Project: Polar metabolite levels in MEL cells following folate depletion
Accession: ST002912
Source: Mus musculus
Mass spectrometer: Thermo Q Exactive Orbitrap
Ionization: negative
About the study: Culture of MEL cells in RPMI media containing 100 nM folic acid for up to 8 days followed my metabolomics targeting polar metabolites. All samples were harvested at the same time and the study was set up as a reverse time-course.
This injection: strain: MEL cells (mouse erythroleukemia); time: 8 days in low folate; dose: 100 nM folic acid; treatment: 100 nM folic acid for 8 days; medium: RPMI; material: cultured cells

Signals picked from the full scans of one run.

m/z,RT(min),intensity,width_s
101.025,16.40,2.9e5,29
110.025,16.40,2.7e5,71
117.020,16.43,2.6e5,21
99.009,16.43,1.8e5,38
135.030,16.58,1.8e5,54
128.036,16.68,5.1e5,14
96.970,16.68,3.4e5,11
96.978,16.73,1.3e5,21
116.929,16.80,4.0e5,17
110.025,16.80,2.4e5,15
134.048,16.80,4.6e4,15
125.901,16.80,3.0e4,60
96.970,16.93,3.1e5,47
117.020,16.93,2.6e5,32
125.900,16.93,3.0e4,9
116.929,17.01,3.7e5,14
96.978,17.08,1.2e5,65
128.036,17.13,5.3e5,21
117.020,17.13,2.2e5,9
105.020,17.16,1.7e5,12
125.901,17.16,2.6e4,18
116.929,17.18,3.7e5,15
328.926,17.18,2.1e5,204
407.904,17.18,2.9e4,146
89.025,17.31,5.5e5,66
128.036,17.31,5.3e5,30
101.025,17.31,2.9e5,36
135.030,17.31,1.8e5,33
406.904,17.33,1.1e5,201
125.900,17.33,2.8e4,11
116.929,17.38,4.1e5,15
90.972,17.41,3.5e5,8
117.020,17.41,2.3e5,15
314.887,17.43,1.1e5,205
134.048,17.46,5.6e4,63
332.898,17.46,4.5e4,153
116.929,17.51,3.8e5,14
90.972,17.58,3.7e5,78
120.973,17.61,2.5e5,137
89.025,17.63,5.1e5,26
110.025,17.63,2.7e5,23
105.020,17.63,1.6e5,15
96.970,17.66,2.9e5,12
101.025,17.66,2.8e5,12
392.865,17.66,4.0e4,175
414.847,17.66,3.3e4,183
112.936,17.68,5.9e4,219
105.020,17.79,1.7e5,9
82.030,17.81,2.7e4,107
96.970,17.84,3.0e5,9
101.025,17.86,3.1e5,29
110.025,17.86,2.9e5,11
117.020,17.86,2.3e5,44
135.030,17.86,1.8e5,21
98.967,17.86,9.8e4,129
336.870,17.86,3.4e4,180
329.926,17.89,3.5e4,160
96.970,17.99,2.9e5,8
110.025,17.99,2.7e5,17
120.973,17.99,2.6e5,29
250.948,18.06,2.1e5,210
96.978,18.09,1.1e5,12
134.048,18.14,5.3e4,27
172.971,18.16,3.3e5,223
96.970,18.19,2.8e5,12
84.009,18.26,5.2e5,30
128.036,18.26,4.9e5,18
116.929,18.26,4.7e5,17
120.973,18.26,2.7e5,21
254.920,18.26,1.2e5,151
96.978,18.26,1.0e5,9
101.025,18.29,2.8e5,6
96.970,18.29,2.8e5,6
110.025,18.29,2.7e5,20
135.030,18.29,1.6e5,18
99.009,18.29,1.4e5,15
354.880,18.29,7.6e4,157
116.929,18.36,3.9e5,14
154.960,18.36,9.4e4,192
276.902,18.39,3.2e4,95
122.968,18.44,2.1e5,238
158.909,18.46,6.0e4,35
128.036,18.49,4.9e5,12
96.970,18.49,2.6e5,11
156.909,18.52,1.7e5,33
105.020,18.52,1.5e5,12
376.862,18.52,6.5e4,74
160.911,18.52,6.4e4,30
114.952,18.52,5.5e4,234
460.844,18.57,2.8e4,11
157.910,18.59,4.2e4,30
294.913,18.59,3.7e4,80
154.973,18.59,2.8e4,97
89.025,18.62,5.3e5,9
146.966,18.62,4.3e5,18
116.960,18.62,1.0e5,15
355.880,18.62,4.5e4,8
316.895,18.62,3.6e4,29
300.917,18.64,2.9e4,19
382.867,18.64,2.5e4,12
